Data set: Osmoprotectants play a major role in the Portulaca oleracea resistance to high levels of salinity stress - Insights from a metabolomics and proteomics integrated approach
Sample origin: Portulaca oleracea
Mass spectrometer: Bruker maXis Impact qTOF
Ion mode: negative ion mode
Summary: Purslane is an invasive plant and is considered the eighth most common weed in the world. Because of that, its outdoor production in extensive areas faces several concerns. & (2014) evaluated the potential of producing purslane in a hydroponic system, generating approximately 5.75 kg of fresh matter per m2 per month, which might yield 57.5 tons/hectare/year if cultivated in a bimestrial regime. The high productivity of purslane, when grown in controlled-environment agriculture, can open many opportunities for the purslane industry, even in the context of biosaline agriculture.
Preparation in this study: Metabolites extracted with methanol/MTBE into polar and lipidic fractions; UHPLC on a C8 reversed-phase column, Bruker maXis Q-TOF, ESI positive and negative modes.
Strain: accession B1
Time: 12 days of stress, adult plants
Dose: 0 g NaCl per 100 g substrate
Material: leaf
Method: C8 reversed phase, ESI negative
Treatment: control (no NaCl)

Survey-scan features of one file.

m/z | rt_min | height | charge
503.1 | 6.31 | 1.2e3 | -
315.1 | 6.35 | 8.5e2 | -
293.1 | 6.36 | 1.2e3 | -
353.1 | 6.36 | 1.0e3 | -
401.1 | 6.39 | 6.7e2 | -
477.2 | 6.40 | 1.1e3 | -
620.2 | 6.42 | 5.2e3 | 1
331.1 | 6.42 | 1.5e3 | -
329.1 | 6.43 | 6.2e2 | -
209.0 | 6.46 | 9.6e2 | -
371.1 | 6.46 | 8.5e2 | -
353.1 | 6.47 | 2.0e3 | -
153.1 | 6.47 | 1.4e3 | -
293.1 | 6.48 | 1.8e3 | -
352.1 | 6.52 | 6.0e2 | -
315.1 | 6.54 | 1.3e5 | 1
351.1 | 6.54 | 4.4e3 | -
631.2 | 6.54 | 1.8e4 | 1
383.1 | 6.55 | 1.7e3 | -
653.2 | 6.55 | 1.5e3 | -
361.1 | 6.56 | 1.4e3 | -
413.1 | 6.57 | 6.8e2 | -
313.1 | 6.62 | 7.0e2 | -
209.0 | 6.64 | 1.5e3 | -
209.0 | 6.64 | 1.1e3 | -
371.1 | 6.65 | 1.5e3 | -
409.2 | 6.82 | 1.8e3 | -
179.0 | 6.87 | 1.3e3 | -
341.1 | 6.88 | 3.5e3 | -
203.1 | 6.94 | 1.7e3 | -
345.1 | 7.01 | 8.2e2 | -
409.1 | 7.01 | 1.2e3 | -
341.1 | 7.02 | 1.5e3 | -
299.1 | 7.02 | 1.3e3 | -
355.1 | 7.02 | 6.1e2 | -
285.1 | 7.04 | 1.9e3 | -
447.2 | 7.08 | 1.4e3 | -
355.1 | 7.20 | 9.4e2 | -
191.0 | 7.21 | 7.2e2 | -
355.1 | 7.25 | 1.3e3 | -
209.0 | 7.27 | 6.8e2 | -
357.1 | 7.36 | 8.2e2 | -
341.1 | 7.38 | 1.7e3 | -
439.2 | 7.39 | 7.3e2 | -
401.2 | 7.42 | 1.7e3 | -
447.2 | 7.42 | 1.2e3 | -
415.2 | 7.43 | 7.6e3 | 1
353.1 | 7.44 | 7.6e2 | -
191.1 | 7.47 | 6.5e2 | -
348.1 | 7.53 | 7.8e3 | -
399.2 | 7.54 | 1.5e3 | -
348.1 | 7.55 | 1.1e4 | 1
207.1 | 7.55 | 1.7e4 | 1
304.1 | 7.56 | 4.3e3 | 1
416.1 | 7.56 | 1.8e3 | -
355.1 | 7.70 | 8.0e3 | 1
433.2 | 7.71 | 3.1e3 | 1
193.1 | 7.71 | 2.1e3 | -
423.1 | 7.71 | 5.6e2 | -
391.2 | 7.75 | 9.2e2 | -
387.2 | 7.75 | 4.6e3 | 1
431.2 | 7.77 | 2.4e3 | -
341.1 | 7.80 | 2.4e3 | -
165.0 | 7.83 | 2.0e3 | -
501.6 | 7.84 | 2.4e3 | -
502.1 | 7.84 | 1.3e3 | -
121.0 | 7.85 | 1.5e3 | -
385.1 | 7.85 | 8.2e2 | -
431.2 | 7.90 | 2.8e3 | 1
415.2 | 7.98 | 2.0e3 | -
351.1 | 8.00 | 2.7e3 | -
307.1 | 8.02 | 1.1e3 | -
433.2 | 8.03 | 2.2e3 | -
431.2 | 8.06 | 1.1e3 | -
387.2 | 8.07 | 4.0e3 | 1
361.1 | 8.11 | 5.4e2 | -
493.6 | 8.12 | 3.9e3 | 1
494.1 | 8.12 | 2.0e3 | -
391.1 | 8.12 | 8.0e2 | -
509.6 | 8.14 | 5.9e2 | -
509.1 | 8.15 | 1.2e3 | -
508.6 | 8.16 | 2.1e3 | -
415.2 | 8.24 | 1.4e3 | -
380.1 | 8.30 | 6.1e2 | -
431.2 | 8.39 | 2.6e3 | 1
365.1 | 8.40 | 2.5e3 | -
377.2 | 8.40 | 1.6e3 | -
1002.3 | 8.43 | 2.7e3 | 1
501.1 | 8.43 | 2.5e3 | -
500.6 | 8.44 | 5.0e3 | 1
449.2 | 8.60 | 9.4e2 | -
363.1 | 8.60 | 9.0e2 | -
596.7 | 8.62 | 7.1e2 | -
401.2 | 8.66 | 2.2e3 | 1
840.2 | 8.71 | 1.2e3 | -
581.2 | 8.80 | 9.4e2 | -
405.2 | 8.82 | 9.2e2 | -
399.2 | 8.84 | 4.1e4 | 1
467.2 | 8.84 | 1.4e3 | -
373.1 | 8.89 | 8.6e2 | -
